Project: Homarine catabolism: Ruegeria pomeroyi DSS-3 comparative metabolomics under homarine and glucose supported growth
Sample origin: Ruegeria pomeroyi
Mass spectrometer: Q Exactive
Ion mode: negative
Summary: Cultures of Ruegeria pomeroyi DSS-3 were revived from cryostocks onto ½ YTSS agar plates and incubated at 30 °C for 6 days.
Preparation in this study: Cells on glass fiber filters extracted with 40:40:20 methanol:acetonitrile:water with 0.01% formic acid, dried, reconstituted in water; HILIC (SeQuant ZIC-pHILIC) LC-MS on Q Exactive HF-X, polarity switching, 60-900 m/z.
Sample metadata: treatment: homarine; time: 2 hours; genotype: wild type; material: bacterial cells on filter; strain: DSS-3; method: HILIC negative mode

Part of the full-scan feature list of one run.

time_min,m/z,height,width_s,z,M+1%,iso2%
0.09,116.927,1.3e7,5,-,-,-
0.09,83.024,9.4e6,4,-,-,-
0.09,68.013,8.5e6,4,-,-,-
0.09,109.040,7.8e6,5,-,-,-
0.09,98.024,4.7e6,4,-,-,-
0.09,86.024,2.8e6,4,-,-,-
0.09,125.035,2.6e6,5,-,-,-
0.09,95.024,2.5e6,6,-,-,-
0.09,82.029,2.4e6,5,-,-,-
0.09,108.019,2.4e6,3,-,-,-
0.09,99.019,2.4e6,4,-,-,-
0.09,96.008,2.3e6,5,-,-,-
0.09,111.019,2.1e6,6,-,-,-
0.09,80.964,2.1e6,4,-,-,-
0.09,69.008,1.8e6,4,-,-,-
0.09,74.024,1.7e6,5,-,-,-
0.09,72.992,1.7e6,4,-,-,-
0.09,113.034,1.6e6,5,-,-,-
0.09,97.040,1.6e6,5,-,-,-
0.09,110.035,1.6e6,5,-,-,-
0.09,100.003,1.1e6,4,-,-,-
0.09,114.019,1.1e6,5,-,-,-
0.09,145.051,1.0e6,5,-,-,-
0.09,72.008,8.7e5,4,-,-,-
0.09,110.024,8.3e5,8,-,-,-
0.09,111.055,7.8e5,5,-,-,-
0.09,99.925,7.6e5,5,-,-,-
0.09,131.035,7.6e5,6,-,-,-
0.09,87.008,7.1e5,5,-,-,-
0.09,101.023,6.2e5,4,-,-,-
0.09,128.034,6.1e5,5,-,-,-
0.09,88.003,5.7e5,4,-,-,-
0.09,85.040,5.6e5,6,-,-,-
0.09,112.039,5.5e5,5,-,-,-
0.09,100.039,5.4e5,5,-,-,-
0.09,115.014,5.3e5,7,-,-,-
0.09,154.061,4.9e5,6,-,-,-
0.09,71.013,4.6e5,4,-,-,-
0.13,73.016,2.4e6,4,-,-,-
0.14,283.264,1.6e7,4,1,20,-
0.14,255.233,7.1e6,8,1,17,-
0.14,96.959,6.0e5,13,-,-,-
0.16,85.998,8.6e5,5,-,-,-
0.16,82.040,7.4e5,9,-,-,-
0.72,83.024,1.3e6,22,-,-,-
0.88,83.024,1.0e6,23,1,4,-
0.91,61.987,1.9e6,8,-,-,-
0.95,61.995,3.0e6,7,-,-,-
1.06,61.987,1.9e6,7,-,-,-
1.19,61.987,1.9e6,7,-,-,-
1.33,61.987,1.8e6,4,-,-,-
1.42,223.020,6.2e5,9,-,-,-
1.44,61.987,1.9e6,9,-,-,-
1.48,157.123,1.1e6,8,1,11,-
1.54,143.107,1.1e6,9,1,10,-
1.54,98.948,4.4e5,5,-,-,-
1.66,61.987,2.0e6,4,-,-,-
1.66,129.091,1.6e6,6,1,6,-
1.71,109.040,6.2e5,50,-,-,-
1.73,61.987,1.8e6,4,-,-,-
1.87,149.060,2.7e6,7,1,11,-
1.88,115.075,1.0e7,7,1,6,1
2.01,149.076,6.2e5,10,1,8,-
2.14,61.987,1.9e6,5,-,-,-
2.15,167.087,8.5e5,7,1,11,-
2.17,98.948,6.7e5,14,-,-,-
2.18,101.060,2.2e6,6,1,6,-
2.22,61.987,1.9e6,5,-,-,-
2.22,91.021,5.6e5,6,-,-,-
2.23,209.045,1.6e6,4,-,-,-
2.23,357.062,1.1e6,4,-,-,-
2.23,178.026,1.0e6,4,2,21,-
2.23,121.028,7.9e5,4,-,-,-
2.25,107.035,1.8e6,4,-,-,-
2.25,83.024,1.4e6,22,1,4,-
2.25,109.040,1.2e6,6,1,7,3
2.25,132.056,8.0e5,7,-,-,-
2.25,121.051,7.0e5,4,-,-,-
2.25,82.040,6.5e5,7,-,-,-
2.25,98.948,6.0e5,23,-,-,-
2.26,75.008,1.7e6,169,-,-,-
2.30,233.066,4.6e5,9,-,-,-
2.31,116.927,4.6e5,87,-,-,-
2.41,124.990,4.8e5,10,-,-,-
2.45,166.054,1.2e6,469,-,-,-
2.50,124.990,6.7e5,11,-,-,-
2.55,61.987,2.1e6,15,-,-,-
2.61,95.979,5.1e5,54,-,-,-
2.83,106.040,6.8e6,9,-,-,-
2.83,83.024,1.7e6,9,1,3,-
2.83,91.029,8.3e5,11,-,-,-
2.83,82.040,8.1e5,9,-,-,-
2.83,65.013,5.9e5,28,-,-,-
2.83,92.024,5.3e5,9,-,-,-
2.88,61.987,2.1e6,8,-,-,-
2.95,80.964,4.7e5,53,-,-,-
2.98,61.987,2.0e6,4,-,-,-
3.04,61.987,2.0e6,9,-,-,-
3.09,98.948,4.7e5,6,-,-,-
3.10,129.060,4.5e6,17,1,6,-
3.15,75.008,1.5e6,14,1,4,-
3.23,61.987,2.1e6,4,-,-,-
3.25,75.008,1.5e6,28,-,-,-
3.26,95.979,5.9e5,41,-,-,-
3.36,61.987,2.6e6,8,-,-,-
3.36,107.035,1.9e6,4,-,-,-
3.36,109.040,1.3e6,6,-,-,-
3.36,82.040,8.4e5,4,-,-,-
3.36,132.056,8.2e5,4,1,8,-
3.36,121.051,8.0e5,4,-,-,-
3.36,145.051,5.3e5,7,-,-,-
3.36,163.062,5.0e5,5,-,-,-
3.36,148.051,4.6e5,4,-,-,-
3.36,134.035,4.4e5,4,-,-,-
3.42,61.987,1.9e6,4,-,-,-
3.44,95.979,6.3e5,13,-,-,-
3.47,61.987,1.9e6,7,-,-,-
3.52,110.975,5.3e5,16,-,-,-
3.53,186.006,6.2e5,26,-,-,-
3.60,82.953,6.6e5,7,-,-,-
3.60,158.045,4.9e5,31,-,-,-
3.63,61.987,1.9e6,9,-,-,-
3.66,98.948,5.4e5,61,-,-,-
3.75,61.987,2.0e6,7,-,-,-
3.75,75.008,1.4e6,21,1,5,-
3.87,207.066,5.0e5,8,1,15,-
3.87,96.976,4.7e5,39,-,-,-
3.88,65.013,6.8e5,6,-,-,-
3.88,82.040,6.5e5,7,-,-,-
3.88,92.024,5.6e5,10,-,-,-
3.90,95.979,6.6e5,32,-,-,-
3.99,172.957,1.8e6,122,-,-,-
4.01,61.987,2.2e6,17,-,-,-
4.01,96.976,4.6e5,5,-,-,-
4.02,109.040,7.6e5,11,-,-,-
4.04,154.946,6.6e5,122,-,-,-
4.10,75.008,1.1e6,9,-,-,-
4.16,96.976,4.4e5,10,-,-,-
4.28,96.976,4.7e5,18,-,-,-
4.29,156.012,4.5e6,519,1,7,6
4.29,213.078,4.0e6,519,-,-,-
4.29,80.964,7.9e5,12,-,-,-
4.32,62.984,1.6e6,5,-,-,-
4.39,212.075,3.8e7,522,-,-,-
4.39,214.070,1.7e6,417,-,-,-
4.40,75.008,1.5e6,23,-,-,-
4.42,81.045,1.8e6,396,-,-,-
4.43,83.024,2.1e6,8,-,-,-
4.43,82.040,1.0e6,5,-,-,-
4.43,92.024,7.5e5,6,-,-,-
4.43,145.051,6.7e5,7,-,-,-
4.43,68.013,5.8e5,8,-,-,-
4.50,61.987,2.0e7,22,-,-,-
4.51,62.984,3.4e6,12,-,-,-
4.51,179.087,1.1e6,37,-,-,-
4.53,96.976,4.5e5,4,-,-,-
4.53,235.953,4.4e5,26,-,-,-
4.63,75.008,1.4e6,36,-,-,-
4.63,132.056,8.8e5,8,1,9,-
4.64,96.976,5.1e5,7,-,-,-
4.77,83.024,4.4e6,4,1,3,-
4.77,107.035,3.7e6,4,1,4,-
4.77,109.040,2.4e6,4,-,-,-
4.77,82.040,1.9e6,4,-,-,-
4.77,121.051,1.4e6,4,-,-,-
4.77,91.029,1.3e6,4,-,-,-
4.77,145.051,1.1e6,4,-,-,-
4.77,68.013,8.7e5,4,-,-,-
4.77,120.056,8.5e5,4,-,-,-
4.77,134.035,7.4e5,4,-,-,-
4.77,124.050,7.4e5,4,-,-,-
4.77,136.051,7.2e5,4,-,-,-
4.77,66.009,7.2e5,6,-,-,-
4.77,163.062,7.1e5,4,-,-,-
4.77,148.051,7.1e5,4,-,-,-
4.77,133.051,6.2e5,4,-,-,-
4.77,135.067,5.8e5,4,-,-,-
4.77,123.055,5.5e5,4,-,-,-
4.77,150.066,5.4e5,4,-,-,-
4.77,111.055,4.8e5,4,-,-,-
4.77,122.035,4.7e5,4,-,-,-
4.77,95.024,4.7e5,4,-,-,-
4.77,147.067,4.5e5,4,-,-,-
4.85,106.040,9.2e6,4,1,6,-
4.85,105.045,4.7e5,7,-,-,-
4.86,95.979,6.9e5,27,-,-,-
4.88,134.046,3.7e6,29,-,-,-
4.91,132.056,1.0e6,6,-,-,-
4.91,92.024,7.0e5,6,-,-,-
4.91,133.051,4.9e5,5,-,-,-
4.91,131.035,4.4e5,9,-,-,-
4.94,103.039,2.5e6,57,1,5,-
5.12,96.976,4.8e5,51,-,-,-
5.15,95.979,7.0e5,18,-,-,-
5.15,98.948,5.1e5,59,-,-,-
5.16,61.987,2.1e6,4,-,-,-
5.16,75.008,1.3e6,18,-,-,-
5.27,132.056,6.1e5,14,-,-,-
5.43,132.056,6.3e5,11,-,-,-
5.45,75.008,1.3e6,4,-,-,-
5.46,95.979,7.2e5,13,-,-,-
5.53,75.008,1.2e6,5,-,-,-
5.57,61.987,2.1e6,7,-,-,-
5.57,96.976,4.9e5,4,-,-,-
5.64,96.976,4.9e5,7,-,-,-
5.68,61.987,1.9e6,5,-,-,-
5.70,95.979,7.2e5,37,-,-,-
5.70,98.948,4.8e5,38,-,-,-
5.74,61.987,2.0e6,8,-,-,-
5.76,96.976,4.5e5,6,-,-,-
5.77,83.024,1.5e6,14,-,-,-
5.77,65.013,8.4e5,6,-,-,-
5.77,82.040,6.9e5,9,-,-,-
5.88,96.976,4.8e5,17,-,-,-
5.90,61.987,2.0e6,4,-,-,-
5.90,75.008,1.3e6,56,-,-,-
5.93,121.051,6.0e5,6,-,-,-
5.96,61.987,2.1e6,4,-,-,-
6.15,61.987,2.0e6,11,-,-,-
6.27,111.019,5.8e5,21,1,7,-
6.27,96.976,5.0e5,12,-,-,-
6.30,61.987,2.0e6,11,-,-,-
6.33,106.040,1.7e7,4,1,6,2
6.33,107.035,8.1e6,4,1,4,-
6.33,132.056,3.5e6,4,1,9,-
6.33,109.040,2.7e6,5,1,5,-
6.33,121.051,2.4e6,4,-,-,-
6.33,118.040,2.1e6,4,-,-,-
6.33,145.051,2.1e6,4,-,-,-
6.33,120.056,2.0e6,4,1,6,-
6.33,133.051,1.9e6,4,-,-,-
6.33,91.029,1.8e6,5,1,7,-
6.33,135.067,1.6e6,4,-,-,-
6.33,131.035,1.5e6,4,-,-,-
6.33,134.035,1.5e6,4,1,6,-
6.33,147.067,1.3e6,4,-,-,-
6.33,171.067,1.2e6,4,-,-,-
6.33,157.051,1.2e6,4,-,-,-
6.33,163.062,1.1e6,4,-,-,-
6.33,175.062,1.1e6,4,-,-,-
6.33,148.051,1.1e6,4,-,-,-
6.33,105.045,9.2e5,4,-,-,-
6.33,150.066,8.6e5,4,-,-,-
6.33,159.067,8.1e5,4,-,-,-
6.33,136.051,8.0e5,5,-,-,-
6.33,122.035,8.0e5,4,-,-,-
6.33,162.066,6.6e5,4,-,-,-
6.33,92.024,6.4e5,5,-,-,-
6.33,200.094,6.3e5,4,-,-,-
6.33,186.078,6.2e5,4,-,-,-
6.33,133.040,6.2e5,6,-,-,-
6.33,146.071,6.1e5,4,-,-,-
6.33,123.055,6.1e5,5,-,-,-
6.33,98.948,6.1e5,4,-,-,-
6.33,177.077,6.1e5,4,-,-,-
6.33,124.051,5.9e5,5,-,-,-
6.33,189.077,5.8e5,4,-,-,-
6.33,119.024,5.7e5,6,-,-,-
6.33,172.062,5.6e5,5,-,-,-
6.33,90.009,5.3e5,4,-,-,-
6.33,108.056,5.0e5,4,-,-,-
6.33,202.073,4.9e5,5,-,-,-
6.33,178.061,4.8e5,10,-,-,-
6.33,149.046,4.7e5,4,-,-,-
6.33,144.056,4.6e5,4,-,-,-
6.33,216.089,4.5e5,5,-,-,-
6.38,61.987,2.0e6,4,-,-,-
6.40,96.976,5.0e5,5,-,-,-
6.46,135.067,4.6e5,4,-,-,-
6.48,61.987,2.2e6,7,-,-,-
6.49,95.979,6.8e5,28,-,-,-
6.62,106.040,1.3e7,4,1,5,2
6.62,107.035,6.4e6,4,1,4,-
6.62,132.056,2.8e6,4,1,5,-
6.62,109.040,2.5e6,4,1,5,-
6.62,83.024,2.5e6,10,1,4,-
6.62,121.051,2.2e6,4,-,-,-
6.62,145.051,1.6e6,4,-,-,-
6.62,91.029,1.5e6,4,-,-,-
6.62,120.056,1.4e6,4,-,-,-
6.62,118.040,1.3e6,4,-,-,-
6.62,133.051,1.3e6,4,-,-,-
6.62,135.067,1.2e6,4,-,-,-
6.62,134.035,1.0e6,4,-,-,-
6.62,82.040,1.0e6,4,-,-,-
6.62,148.051,1.0e6,4,-,-,-
6.62,131.035,1.0e6,4,-,-,-
6.62,163.062,9.7e5,4,-,-,-
6.62,171.067,9.5e5,4,-,-,-
6.62,157.051,8.6e5,4,-,-,-
6.62,175.062,8.4e5,4,-,-,-
6.62,136.051,7.9e5,4,-,-,-
6.62,147.067,7.8e5,4,-,-,-
6.62,130.040,7.7e5,4,-,-,-
6.62,122.035,7.4e5,4,-,-,-
6.62,92.024,7.0e5,4,-,-,-
6.62,105.045,6.8e5,4,-,-,-
6.62,159.067,6.7e5,4,-,-,-
6.62,150.066,6.3e5,4,-,-,-
6.62,98.948,5.9e5,50,-,-,-
6.62,66.009,5.5e5,4,-,-,-
6.62,162.066,5.2e5,4,-,-,-
6.62,186.078,5.2e5,4,-,-,-
6.62,124.051,5.0e5,4,-,-,-
6.62,200.094,4.8e5,5,-,-,-
6.62,68.013,4.7e5,9,-,-,-
6.62,177.077,4.6e5,5,-,-,-
6.62,108.055,4.5e5,4,-,-,-
6.64,61.987,2.5e6,14,-,-,-
6.64,75.008,1.2e6,40,-,-,-
6.80,95.979,6.6e5,7,-,-,-
6.90,81.045,7.6e5,19,-,-,-
6.93,107.035,2.0e6,4,-,-,-
6.93,132.056,1.1e6,4,-,-,-
6.93,109.040,8.5e5,14,-,-,-
6.93,121.051,6.8e5,4,-,-,-
6.93,133.051,6.3e5,4,-,-,-
6.93,91.029,5.9e5,14,-,-,-
6.93,120.056,5.3e5,4,-,-,-
6.93,118.040,5.2e5,4,-,-,-
6.93,126.997,5.1e5,10,-,-,-
7.03,61.987,2.6e6,17,-,-,-
7.09,83.024,1.1e6,33,1,5,-
7.20,95.979,4.8e5,8,-,-,-
7.23,61.987,2.8e6,11,-,-,-
7.23,128.034,1.8e6,15,1,6,-
7.26,126.997,1.7e6,18,-,-,-
7.29,107.035,9.3e5,9,-,-,-
7.31,75.008,1.1e6,11,-,-,-
7.32,96.976,4.6e5,19,-,-,-
7.41,61.987,2.2e6,5,-,-,-
7.41,95.979,7.8e5,17,-,-,-
7.43,76.969,1.8e6,326,-,-,-
7.43,96.976,5.2e5,9,-,-,-
7.46,154.946,1.1e6,61,-,-,-
7.48,81.045,9.6e5,24,-,-,-
7.49,172.957,3.3e6,62,-,-,-
7.49,75.008,1.1e6,18,-,-,-
7.51,232.924,5.7e5,20,-,-,-
7.54,61.987,2.2e6,8,-,-,-
7.57,96.976,5.4e5,12,-,-,-
7.76,109.040,6.2e5,23,-,-,-
7.82,96.976,5.3e5,14,-,-,-
7.88,75.008,1.2e6,45,-,-,-
7.90,80.916,1.8e7,31,-,-,-
7.90,78.918,1.6e7,31,-,-,-
7.90,252.884,2.0e6,42,-,-,-
7.90,140.918,1.5e6,33,-,-,-
7.99,142.916,1.4e6,35,-,-,-
7.99,83.024,1.2e6,15,-,-,-
8.02,254.882,2.0e6,43,-,-,-
8.07,106.040,4.7e6,11,1,6,1
8.07,107.035,1.1e6,11,1,5,-
8.07,81.045,9.2e5,26,-,-,-
8.07,109.040,8.8e5,9,-,-,-
8.07,145.051,4.5e5,9,-,-,-
8.12,96.976,5.5e5,14,-,-,-
8.17,95.979,7.9e5,67,-,-,-
8.20,303.681,4.9e5,43,-,-,-
8.23,107.035,4.4e5,7,-,-,-
8.25,332.859,8.2e5,20,1,17,10
8.27,330.861,7.1e5,23,1,16,-
8.35,96.976,5.8e5,9,-,-,-
8.38,61.987,2.9e6,36,-,-,-
8.38,107.035,1.7e6,4,1,4,-
8.38,166.054,1.3e6,49,-,-,-
8.38,132.056,9.0e5,13,-,-,-
8.38,121.051,7.4e5,4,-,-,-
8.38,66.009,7.3e5,6,-,-,-
8.38,82.040,5.7e5,4,-,-,-
8.38,145.051,5.1e5,9,-,-,-
8.40,154.946,5.7e5,17,-,-,-
8.41,172.957,1.8e6,16,-,-,-
8.41,75.008,8.2e5,34,-,-,-
8.52,96.976,5.3e5,43,-,-,-
8.64,80.964,5.2e5,106,-,-,-
8.67,83.024,6.2e5,8,-,-,-
8.68,81.045,6.2e5,9,-,-,-
8.71,92.927,5.5e5,10,-,-,-
8.73,83.024,6.1e5,4,-,-,-
8.79,153.039,1.0e6,15,-,-,-
8.82,130.956,5.3e5,8,-,-,-
8.91,130.956,4.7e5,22,-,-,-
8.93,94.924,5.8e5,10,-,-,-
8.99,61.987,1.7e6,15,-,-,-
8.99,95.979,5.6e5,11,-,-,-
9.01,75.008,7.1e5,8,-,-,-
9.04,94.924,6.4e5,6,-,-,-
9.08,61.987,1.7e6,11,-,-,-
9.08,132.867,5.7e5,63,-,-,-
9.10,75.008,6.7e5,4,-,-,-
9.18,75.008,6.8e5,9,-,-,-
9.19,94.924,6.9e5,11,-,-,-
9.34,75.008,6.7e5,5,-,-,-
9.45,61.987,2.0e6,18,-,-,-
9.45,70.945,6.7e5,20,-,-,-
9.46,75.008,7.1e5,7,-,-,-
9.48,94.924,8.5e5,16,-,-,-
9.53,159.077,4.3e7,17,1,6,1
9.53,141.066,5.0e6,16,1,7,-
